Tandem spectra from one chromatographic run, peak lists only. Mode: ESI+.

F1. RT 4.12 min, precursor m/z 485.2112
      m/z INTENSITY
===================
 137.0851       140
 144.0794       178
 163.1109       143
 165.0715       165
 166.0934       165
 183.1017       135
 243.1611       154
 251.0895       146
 441.1628       154
 485.2138       999

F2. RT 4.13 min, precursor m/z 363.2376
      m/z INTENSITY
===================
 123.0815       458
 187.1394       458
 204.8826       550
 232.0707       559
 249.1127       999
 264.1934       477
 285.9498       449
 288.1754       513
 304.1079       495
 326.1018       486

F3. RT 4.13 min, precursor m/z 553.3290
      m/z INTENSITY
===================
 143.0896       256
 279.1615       303
 437.7560       356
 507.6698       261
 527.9458       293
 533.2617       267
 533.3928       314
 551.1532       261
 551.3082       518
 553.3272       999

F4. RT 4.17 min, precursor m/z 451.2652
      m/z INTENSITY
===================
 142.9352       150
 175.0350       153
 213.9700       194
 221.0767       143
 249.1509       162
 359.2304       146
 414.3620       162
 449.2186       331
 449.2550       417
 451.2658       999

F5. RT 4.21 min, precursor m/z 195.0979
      m/z INTENSITY
===================
 123.0374       303
 125.0702       252
 135.0490       266
 137.1015       459
 151.1156       244
 178.1319       296
 187.1912       311
 193.1112       355
 193.1305       185
 195.1001       999

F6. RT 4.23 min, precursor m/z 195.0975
      m/z INTENSITY
===================
 109.9534        84
 114.0055       107
 135.0494       101
 135.1626        79
 143.9937        95
 163.0375       109
 172.0460       104
 177.0977        81
 193.0855       208
 195.1003       999

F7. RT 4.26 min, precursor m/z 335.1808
      m/z INTENSITY
===================
 123.0442       178
 187.0391       260
 200.0770       205
 240.7716       205
 249.1134       201
 253.1412       192
 277.1440       201
 287.0656       246
 333.2073       329
 335.1800       999

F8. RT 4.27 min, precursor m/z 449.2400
      m/z INTENSITY
===================
 137.1321       386
 167.0623       379
 227.1253       568
 252.1288       416
 293.1372       379
 391.2061       424
 393.2241       500
 429.2123       643
 446.4913       439
 447.2312       999

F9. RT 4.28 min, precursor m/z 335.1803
      m/z INTENSITY
===================
 133.1040       357
 148.1091       263
 165.9911       313
 182.0665       236
 223.1292       263
 269.0132       241
 273.1751       258
 275.1360       274
 333.2034       439
 335.1783       999

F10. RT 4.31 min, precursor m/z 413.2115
      m/z INTENSITY
===================
 111.0832       340
 277.7040       402
 290.0441       319
 335.1864       333
 374.0472       312
 393.2577       354
 394.1147       389
 398.0481       319
 410.2679       312
 413.2120       999

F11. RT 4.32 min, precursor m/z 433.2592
      m/z INTENSITY
===================
 125.0659       518
 151.0130       500
 211.0714       482
 249.1038       455
 250.9449       500
 263.1564       464
 312.2144       464
 359.7134       473
 408.1541       490
 433.2588       999

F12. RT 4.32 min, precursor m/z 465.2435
      m/z INTENSITY
===================
 107.0879       364
 150.9861       364
 211.1292       333
 228.9676       325
 235.1375       325
 291.1061       372
 432.2730       349
 433.2750       325
 447.2147       395
 465.2446       999

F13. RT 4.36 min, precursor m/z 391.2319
      m/z INTENSITY
===================
 165.1283       273
 167.0341       400
 203.1263       263
 207.1400       263
 332.1618       279
 333.1601       268
 344.2220       279
 355.2151       421
 373.2253       999
 389.2029       268

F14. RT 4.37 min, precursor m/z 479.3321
      m/z INTENSITY
===================
 139.0125       244
 149.0871       213
 207.1028       222
 221.1154       240
 251.1212       209
 251.1581       999
 252.1683       275
 401.1359       226
 434.1418       213
 463.2579       222

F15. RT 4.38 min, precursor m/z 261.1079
      m/z INTENSITY
===================
  76.8810        85
  99.0532        79
 139.9456       117
 165.0489        81
 195.8762        90
 211.9427       110
 237.8833       108
 245.0781       108
 245.1490        97
 261.1093       999

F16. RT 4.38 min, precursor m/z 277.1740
      m/z INTENSITY
===================
 129.1657       270
 168.0826       323
 199.1574       330
 237.1073       390
 241.1886       323
 257.1820       353
 261.1552       323
 262.9983       255
 275.1165       330
 277.1731       999

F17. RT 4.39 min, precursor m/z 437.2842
      m/z INTENSITY
===================
 191.0647       161
 241.2103       192
 335.1647       202
 349.1470       155
 365.2233       148
 392.1180       172
 419.2834       155
 435.2354       538
 435.2693       343
 437.2872       999

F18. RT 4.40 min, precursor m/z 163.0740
      m/z INTENSITY
===================
 105.0321       254
 121.9691       309
 123.0905       325
 139.9809       365
 143.9984       254
 163.0753       999

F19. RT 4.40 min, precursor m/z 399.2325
      m/z INTENSITY
===================
 107.1003       335
 123.0464       208
 238.1319       213
 251.1183       259
 260.1012       233
 297.1067       264
 301.3622       350
 323.1046       223
 397.7186       254
 399.2299       999

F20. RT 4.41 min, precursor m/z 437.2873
      m/z INTENSITY
===================
 119.0491       239
 130.0471       230
 203.0665       225
 229.0941       212
 251.1593       217
 360.2685       270
 421.6705       225
 435.2357       500
 435.2767       274
 437.2823       999

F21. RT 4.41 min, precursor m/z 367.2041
      m/z INTENSITY
===================
 118.9502       119
 119.0870       154
 199.1460       146
 205.1167       159
 291.0959       119
 339.1262       119
 361.9478       114
 365.1367       999
 365.3334       119
 367.2071       609

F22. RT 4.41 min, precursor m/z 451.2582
      m/z INTENSITY
===================
 117.0669       396
 160.0977       389
 299.7026       380
 335.1974       396
 358.1899       373
 431.1423       436
 431.2887       380
 448.6849       389
 449.2448       626
 451.2644       999

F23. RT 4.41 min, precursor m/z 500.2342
      m/z INTENSITY
===================
 163.0756       209
 224.1413       225
 261.1115       999
 262.1147       288
 280.0773       261
 287.1396       194
 348.1508       178
 357.1284       217
 497.3125       229
 498.1501       194

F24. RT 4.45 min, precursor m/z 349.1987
      m/z INTENSITY
===================
 104.9015       349
 133.0650       282
 133.0995       325
 205.1109       306
 235.1222       306
 250.1761       319
 255.8175       355
 262.1531       325
 309.1446       276
 349.1955       999

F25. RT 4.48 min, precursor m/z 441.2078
      m/z INTENSITY
===================
  95.0882       201
 324.3507       194
 331.0994       169
 351.1505       187
 369.1552       223
 371.2193       165
 420.1514       172
 424.1304       187
 424.2411       165
 441.2068       999

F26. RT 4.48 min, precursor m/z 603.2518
      m/z INTENSITY
===================
 241.1236       156
 261.1039       253
 273.1094       185
 292.1461       178
 337.1131       156
 359.0379       149
 365.1331       999
 365.2268       185
 469.7579       201
 539.1783       172

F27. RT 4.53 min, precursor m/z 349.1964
      m/z INTENSITY
===================
 159.0745       125
 222.0812       125
 234.9577       159
 253.1032       128
 257.1023       143
 283.1805       137
 293.2019       137
 315.1970       137
 327.0775       140
 349.1992       999

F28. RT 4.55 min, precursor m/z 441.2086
      m/z INTENSITY
===================
 130.9429       207
 151.0766       221
 178.0551       207
 227.0500       221
 280.1006       245
 285.1599       250
 385.1297       240
 391.6804       216
 399.1925       269
 441.2093       999

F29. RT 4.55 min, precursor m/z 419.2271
      m/z INTENSITY
===================
 105.0279       409
 120.0511       322
 213.1080       322
 227.1430       329
 317.0723       342
 357.2036       382
 383.2454       322
 393.1155       449
 401.2226       999
 417.1641       402

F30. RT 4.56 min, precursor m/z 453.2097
      m/z INTENSITY
===================
 116.0291       258
 155.1079       311
 199.1572       295
 224.8988       285
 334.1595       279
 340.0614       236
 415.3146       295
 451.2009       236
 451.2617       999
 453.2061       575

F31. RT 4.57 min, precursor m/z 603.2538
      m/z INTENSITY
===================
 183.0966       236
 261.1151       364
 317.1999       210
 358.3632       232
 363.2174       223
 365.1331       999
 366.1392       266
 368.2189       223
 425.2502       257
 590.8472       261

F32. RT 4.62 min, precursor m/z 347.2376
      m/z INTENSITY
===================
 139.1064       789
 142.0159       709
 163.1114       725
 193.1200       677
 253.8924       902
 290.1699       773
 325.2085       789
 329.2265       773
 341.6935       999
 345.1200       741

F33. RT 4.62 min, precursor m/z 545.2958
      m/z INTENSITY
===================
 218.1010       866
 280.1176       999
 337.2050       782
 349.1175       782
 349.1993       832
 393.0293       949
 475.1448       832
 479.2231       733
 510.2443       866
 522.1690       749

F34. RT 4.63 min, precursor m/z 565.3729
      m/z INTENSITY
===================
 309.1800       413
 455.4479       421
 477.3143       396
 504.8053       454
 536.1700       446
 563.0922       520
 563.1420       627
 563.2728       429
 563.3548       999
 565.3644       520

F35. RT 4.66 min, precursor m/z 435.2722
      m/z INTENSITY
===================
 210.0982       189
 226.0856       293
 245.1378       193
 263.1017       204
 369.9171       193
 415.2400       260
 417.2445       301
 433.2148       490
 433.2578       364
 435.2751       999

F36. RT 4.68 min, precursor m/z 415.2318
      m/z INTENSITY
===================
 136.0527       225
 171.0988       298
 179.0738       203
 266.1483       199
 319.0816       186
 327.8733       225
 386.1109       221
 397.2505       182
 413.3054       234
 415.2341       999

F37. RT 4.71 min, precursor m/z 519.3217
      m/z INTENSITY
===================
 135.9506       529
 229.2539       807
 248.8369       578
 267.1559       662
 354.2233       529
 407.0252       722
 483.1172       566
 516.2682       554
 517.2749       999
 517.3061       698

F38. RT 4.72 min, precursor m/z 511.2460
      m/z INTENSITY
===================
 169.0931       444
 223.1294       416
 241.1392       472
 276.1408       518
 279.1356       500
 414.4108       518
 459.2060       444
 471.1224       601
 509.2649       999
 509.3033       601

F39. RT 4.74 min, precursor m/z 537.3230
      m/z INTENSITY
===================
  91.9318       128
 191.9322       125
 260.1782       128
 261.1037       258
 307.1830       190
 323.2262       138
 393.1156       140
 409.1358       123
 494.2043       148
 535.3182       999

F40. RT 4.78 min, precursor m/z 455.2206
      m/z INTENSITY
===================
 103.0565       200
 109.0992       162
 225.1465       158
 230.1284       158
 315.1117       155
 401.2747       144
 419.0788       151
 422.2589       141
 453.2679       215
 455.2208       999

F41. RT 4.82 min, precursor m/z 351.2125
      m/z INTENSITY
===================
 163.1337       150
 207.0993       154
 223.9204       161
 252.0902       165
 283.1496       190
 296.0298       154
 312.2418       165
 349.1974       183
 349.2215       165
 351.2125       999

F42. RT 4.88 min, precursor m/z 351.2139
      m/z INTENSITY
===================
 126.9583       242
 171.0970       201
 193.0838       156
 259.1198       180
 274.8918       221
 295.1680       213
 305.1471       237
 319.1881       156
 349.2116       164
 351.2148       999

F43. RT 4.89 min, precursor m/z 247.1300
      m/z INTENSITY
===================
  89.1252       181
 132.8995       170
 135.0518       652
 217.1138       197
 227.0347       181
 228.0873       216
 228.1186       212
 230.1100       181
 240.1012       181
 247.1294       999

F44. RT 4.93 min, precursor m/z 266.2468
      m/z INTENSITY
===================
  91.0787       216
 159.9742       342
 181.0848       378
 205.1535       360
 205.2019       387
 242.9533       360
 248.7769       441
 251.2032       378
 264.1579       135
 266.2453       999

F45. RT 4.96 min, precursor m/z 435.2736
      m/z INTENSITY
===================
 125.0970       165
 153.0819       159
 184.0728       172
 197.9820       169
 209.0433       172
 314.1409       172
 360.7104       181
 433.2269       293
 433.2591       401
 435.2683       999

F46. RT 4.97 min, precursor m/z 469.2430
      m/z INTENSITY
===================
 267.1524       587
 279.1486       525
 320.0491       674
 356.2073       799
 357.1847       550
 362.2203       624
 404.1627       612
 406.2421       599
 439.2195       762
 467.2549       999

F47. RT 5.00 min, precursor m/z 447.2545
      m/z INTENSITY
===================
  93.0728       374
 204.8033       408
 224.1027       365
 237.0858       391
 245.1371       391
 339.9368       365
 346.1521       426
 429.2557       999
 430.2539       669
 445.2808       400

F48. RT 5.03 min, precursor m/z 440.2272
      m/z INTENSITY
===================
 191.1415       740
 200.1837       809
 227.1700       827
 290.9056       844
 345.1638       809
 373.1853       878
 421.1939       861
 437.1792       930
 437.2805       999
 438.2138       758

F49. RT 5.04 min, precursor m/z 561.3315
      m/z INTENSITY
===================
 175.1506       404
 216.1354       365
 447.2267       389
 492.2983       404
 505.3541       500
 536.1316       389
 557.2305       531
 558.1001       547
 559.3057       999
 561.3250       587

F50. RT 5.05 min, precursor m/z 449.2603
      m/z INTENSITY
===================
  84.0711       658
 106.8469       696
 201.0067       696
 207.1367       734
 251.0643       645
 252.1852       658
 414.6572       658
 430.2346       683
 447.2424       999
 447.7066       696

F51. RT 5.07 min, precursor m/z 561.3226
      m/z INTENSITY
===================
 207.0938       759
 249.1349       745
 335.1913       661
 373.1909       759
 392.2081       675
 503.3340       675
 509.6993       717
 543.2728       999
 546.2675       773
 559.3076       858

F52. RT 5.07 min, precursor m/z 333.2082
      m/z INTENSITY
===================
  77.9298       773
  84.9659       999
 148.0485       735
 190.9709       886
 221.0765       886
 258.1209       773
 273.1388       942
 278.1119       754
 282.0925       829
 331.1846       905

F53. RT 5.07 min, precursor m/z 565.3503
      m/z INTENSITY
===================
  90.9079       439
 219.0686       371
 371.1440       522
 380.2351       409
 462.0803       401
 467.0437       431
 545.2120       431
 562.3400       484
 563.3427       711
 565.3558       999

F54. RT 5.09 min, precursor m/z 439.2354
      m/z INTENSITY
===================
  75.9501       624
 241.1331       680
 289.1332       611
 312.9677       805
 388.0926       680
 395.1469       555
 422.2228       639
 436.2789       722
 437.2492       999
 437.2653       527

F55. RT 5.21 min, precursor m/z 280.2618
      m/z INTENSITY
===================
  94.0642       706
 111.1188       568
 135.1231       758
 233.1759       671
 239.0940       741
 245.2289       999
 249.2323       551
 251.2569       620
 254.0694       775
 278.1714       551

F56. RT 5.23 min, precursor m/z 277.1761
      m/z INTENSITY
===================
 105.0626       175
 139.0194       225
 160.9930       167
 167.0751       136
 211.9789       136
 249.1069       136
 259.1936       155
 275.1659       183
 275.2088       190
 277.1775       999

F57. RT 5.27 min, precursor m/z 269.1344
      m/z INTENSITY
===================
 167.1395       320
 198.0775       290
 212.0095       404
 213.0918       320
 236.2326       381
 237.1840       351
 254.2526       999
 264.7249       282
 267.1581       488
 269.1363       564

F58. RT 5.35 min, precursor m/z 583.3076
      m/z INTENSITY
===================
 133.0970       265
 332.1936       290
 403.2559       321
 429.2072       290
 473.1411       278
 517.2625       278
 559.5021       284
 581.2994       432
 581.3256       432
 583.3053       999

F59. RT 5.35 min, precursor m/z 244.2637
      m/z INTENSITY
===================
 135.0536       181
 145.9922       155
 151.1278       177
 201.1845       211
 209.0719       116
 223.0636       172
 244.2624       999

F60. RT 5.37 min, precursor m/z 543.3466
      m/z INTENSITY
===================
 139.0779       442
 210.1699       467
 226.9389       377
 369.2371       491
 439.1358       475
 467.0909       418
 481.0885       426
 518.1910       401
 529.2732       500
 541.3275       999

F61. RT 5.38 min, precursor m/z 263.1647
      m/z INTENSITY
===================
 109.0389       355
 135.1092       266
 141.0849       266
 183.1422       213
 221.1089       213
 235.0945       278
 241.0831       307
 244.9616       242
 260.8461        95
 261.1060       999

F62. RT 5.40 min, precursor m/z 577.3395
      m/z INTENSITY
===================
 265.2073       597
 363.2135       573
 438.2523       548
 457.2542       804
 506.1469       670
 537.9171       548
 571.9484       597
 575.3278       695
 575.3337       999
 577.3400       975

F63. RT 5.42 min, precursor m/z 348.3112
      m/z INTENSITY
===================
 105.0706       327
 119.9768       351
 291.1294       321
 306.1802       290
 307.2224       351
 326.1199       290
 328.2887       493
 330.3022       863
 331.2892       462
 348.3105       999

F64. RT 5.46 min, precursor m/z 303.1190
      m/z INTENSITY
===================
  97.9389       213
 186.0682       480
 195.0994       253
 212.8416       233
 220.1304       293
 242.1660       233
 258.1496       266
 286.2832       240
 301.1511       266
 303.1213       999

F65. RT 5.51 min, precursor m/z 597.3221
      m/z INTENSITY
===================
 108.0932        75
 169.0125        75
 227.1097        80
 228.1247        74
 268.2576        78
 537.7642        83
 584.1166        82
 595.2715        89
 595.3367       136
 597.3224       999

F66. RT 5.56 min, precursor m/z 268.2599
      m/z INTENSITY
===================
 139.0005       237
 145.0991       262
 153.1287       219
 176.0634       256
 189.1270       250
 190.1714       250
 233.1486       169
 268.2609       999

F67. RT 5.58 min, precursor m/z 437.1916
      m/z INTENSITY
===================
 178.7832        68
 214.0453        60
 235.1188        62
 258.1079        67
 259.1386        64
 300.8954        57
 312.2032        75
 377.1942        88
 435.2697       111
 437.1929       999

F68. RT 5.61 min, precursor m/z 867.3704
      m/z INTENSITY
===================
 145.0287       108
 265.1227       110
 335.1020       149
 378.0993       126
 437.1868       167
 448.3932       119
 453.1635       999
 454.1699       458
 455.1700       323
 456.1697       121

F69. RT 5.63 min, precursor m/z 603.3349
      m/z INTENSITY
===================
 107.0899       304
 171.1054       402
 227.1229       934
 234.0764       402
 397.2248       331
 415.2356       999
 416.2332       429
 567.3156       945
 568.3320       331
 585.3297       391

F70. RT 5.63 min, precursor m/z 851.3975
      m/z INTENSITY
===================
 209.1094        96
 227.1339        90
 234.0794        80
 286.1520        92
 303.1111        88
 417.3082        92
 433.2497       119
 437.1922       999
 438.2012       284
 439.1871       153

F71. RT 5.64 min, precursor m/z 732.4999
      m/z INTENSITY
===================
 151.0325       232
 217.1815       223
 226.9479       242
 282.9122       341
 318.2998       999
 351.2322       232
 393.2691       237
 437.2042       366
 501.2374       297
 520.6953       321

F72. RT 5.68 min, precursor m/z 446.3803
      m/z INTENSITY
===================
 251.0175       396
 282.8456       471
 283.2207       405
 305.1458       380
 328.2844       479
 349.1135       438
 383.2340       413
 427.0460       355
 444.3673       537
 446.3844       999

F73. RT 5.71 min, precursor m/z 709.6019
      m/z INTENSITY
===================
 238.1474       248
 282.1231       223
 308.2934       199
 351.1545       207
 362.3155       199
 363.9578       203
 365.1335       439
 366.2982       999
 367.1849       211
 367.3016       325

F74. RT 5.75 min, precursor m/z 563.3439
      m/z INTENSITY
===================
 123.0793       571
 125.0613       659
 134.1093       527
 173.1361       527
 211.1260       571
 359.2186       571
 561.3317       812
 561.3935       790
 561.7313       560
 563.3493       999

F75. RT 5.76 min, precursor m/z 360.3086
      m/z INTENSITY
===================
 132.0996        73
 163.1112        40
 255.2290       130
 256.2416        40
 303.7128        56
 319.8036        40
 344.3091        64
 345.3228        40
 358.2179        58
 360.3116       999

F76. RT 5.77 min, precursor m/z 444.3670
      m/z INTENSITY
===================
  81.8901       221
 175.0323       207
 183.0589       239
 264.9352       203
 325.2737       405
 350.1292       249
 401.0597       193
 431.2679       212
 432.9725       249
 444.3675       999

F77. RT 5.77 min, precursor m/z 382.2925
      m/z INTENSITY
===================
 132.1001        89
 161.0890        96
 182.7924       114
 249.1854       143
 269.0786        89
 289.9559        86
 313.6931        91
 332.2339        93
 334.2068       134
 382.2926       999

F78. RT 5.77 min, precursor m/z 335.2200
      m/z INTENSITY
===================
 159.9013       130
 235.7513       142
 241.0432       145
 246.1346       209
 263.2338       153
 270.0818       145
 295.1441       130
 325.9478       127
 333.2152       336
 335.2160       999

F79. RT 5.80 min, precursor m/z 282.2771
      m/z INTENSITY
===================
 135.1253       141
 176.8219       121
 198.2366       109
 238.9399       104
 249.2352       113
 264.2742       109
 267.0511       121
 268.8920       128
 274.1724       113
 282.2775       999

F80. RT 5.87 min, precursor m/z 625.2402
      m/z INTENSITY
===================
 124.1150       199
 125.0936       203
 142.9303       187
 222.8588       195
 255.1367       199
 311.1295       325
 337.1035       999
 338.1029       536
 608.4120       183
 623.3619       187

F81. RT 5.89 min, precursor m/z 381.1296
      m/z INTENSITY
===================
 139.9479       140
 173.1311       149
 232.9574       175
 253.1347       143
 290.1493       165
 313.1154       136
 343.1326       493
 349.2733       133
 379.2000       140
 381.1286       999

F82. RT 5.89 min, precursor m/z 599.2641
      m/z INTENSITY
===================
 240.9784       238
 241.1515       213
 275.2088       281
 299.1688       383
 312.1279       247
 319.2558       267
 321.2397       238
 555.3090       213
 597.3176       281
 599.2693       999

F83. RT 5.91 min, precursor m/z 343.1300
      m/z INTENSITY
===================
 163.0708       299
 169.8601       178
 278.3248       171
 295.2093       203
 300.1701       288
 304.1677       181
 318.1746       252
 341.2225       192
 341.2677       299
 343.1313       999

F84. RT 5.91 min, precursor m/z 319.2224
      m/z INTENSITY
===================
 149.0579       200
 151.0694       160
 262.1115       164
 281.0677       150
 299.1641       259
 300.1612       281
 317.1562       168
 317.2153       146
 317.3235       405
 319.2202       999

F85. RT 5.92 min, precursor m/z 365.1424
      m/z INTENSITY
===================
 183.1049       824
 240.1049       729
 265.0779       777
 274.0512       808
 283.1169       856
 314.8507       808
 317.1541       840
 341.1269       999
 345.2455       792
 346.1596       713

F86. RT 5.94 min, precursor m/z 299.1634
      m/z INTENSITY
===================
  95.0902        78
 159.1171        83
 187.0798       108
 230.7722        88
 236.1060        93
 240.2610       130
 254.2902       119
 266.2844        81
 267.2588        85
 284.2947       999

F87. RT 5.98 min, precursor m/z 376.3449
      m/z INTENSITY
===================
 149.0603       256
 240.2345       303
 255.2293       196
 299.2516       238
 317.8315       238
 328.2231       256
 340.3150       208
 373.1204       268
 374.3239       999
 376.3447       565

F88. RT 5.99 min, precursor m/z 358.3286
      m/z INTENSITY
===================
 117.0650       313
 229.1035       300
 263.0213       366
 291.0556       294
 298.7941       398
 321.1653       313
 322.3120       999
 326.2755       333
 340.3214       457
 358.3318       398

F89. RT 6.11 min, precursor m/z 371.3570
      m/z INTENSITY
===================
 173.1309       267
 215.0221       230
 225.0360       282
 255.2319       220
 282.2783       999
 283.2805       392
 308.3505       256
 311.6692       225
 332.3136       256
 371.3588       732

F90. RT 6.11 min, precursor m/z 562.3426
      m/z INTENSITY
===================
 164.8110       707
 219.1836       595
 248.0962       494
 251.1496       527
 357.1432       999
 441.2364       483
 497.2217       483
 524.3487       550
 546.3599       606
 560.3094       685

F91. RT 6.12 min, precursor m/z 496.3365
      m/z INTENSITY
===================
 144.1106       328
 184.0781       636
 210.1613       321
 226.0792       335
 234.8871       433
 295.2225       328
 409.2442       356
 479.2961       552
 493.2789       342
 496.3401       999

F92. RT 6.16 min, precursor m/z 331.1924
      m/z INTENSITY
===================
 115.0600       298
 172.0853       260
 193.1890       240
 256.8407       272
 265.2141       318
 295.1751       234
 313.1741       616
 315.1864       240
 329.2805       260
 331.1928       999

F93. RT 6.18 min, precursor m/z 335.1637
      m/z INTENSITY
===================
 119.0805       744
 125.0170       725
 143.8313       823
 177.1427       764
 247.7579       784
 253.2041       843
 271.2149       862
 293.9179       784
 333.1979       862
 333.2906       999

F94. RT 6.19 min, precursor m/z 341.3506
      m/z INTENSITY
===================
 139.1109       132
 153.9155       113
 163.0713       199
 164.0735       125
 198.8204       111
 283.0096       139
 285.2305       125
 308.1901       113
 339.3498       113
 341.3533       999

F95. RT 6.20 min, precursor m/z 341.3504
      m/z INTENSITY
===================
 105.0361        99
 163.0730       121
 164.0786       126
 189.1627       119
 288.0746       129
 296.2891       198
 331.0922       101
 339.2031       131
 339.2391       124
 341.3506       999

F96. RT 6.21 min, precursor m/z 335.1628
      m/z INTENSITY
===================
 123.0949       183
 150.0948       241
 153.0894       178
 219.0954       254
 221.0826       201
 253.2113       999
 254.2153       174
 318.1897       210
 325.1075       241
 333.2081       250

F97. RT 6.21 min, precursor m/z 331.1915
      m/z INTENSITY
===================
 123.0552       331
 171.0084       331
 196.9137       232
 217.1230       311
 233.2794       265
 253.2161       999
 254.2181       562
 313.1847       562
 314.1763       251
 315.1826       271

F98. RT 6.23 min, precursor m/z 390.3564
      m/z INTENSITY
===================
 225.1528       147
 243.1659       153
 245.0649       155
 256.2350       147
 269.2530       203
 341.1490       159
 349.1336       206
 352.8536       174
 356.2040       153
 388.3423       999

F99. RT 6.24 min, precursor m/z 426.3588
      m/z INTENSITY
===================
  95.0883       312
 109.1014       255
 307.2659       482
 324.0034       272
 351.1185       488
 356.1702       267
 357.1508       760
 405.1321       250
 412.3349       261
 426.3584       999

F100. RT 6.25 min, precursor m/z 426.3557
      m/z INTENSITY
===================
 220.1279       186
 247.0851       215
 307.2663       260
 308.2720       178
 308.2953       241
 394.2257       167
 409.1805       167
 411.1719       175
 424.2867       171
 426.3543       999

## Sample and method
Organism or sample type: Homo sapiens
MS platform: maXis
Extract: ethanol-water (1:1)
Material: skin swab
Clinical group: healthy
Method: electrospray ionization (positive), C18 reverse phase, maXis Impact
Study: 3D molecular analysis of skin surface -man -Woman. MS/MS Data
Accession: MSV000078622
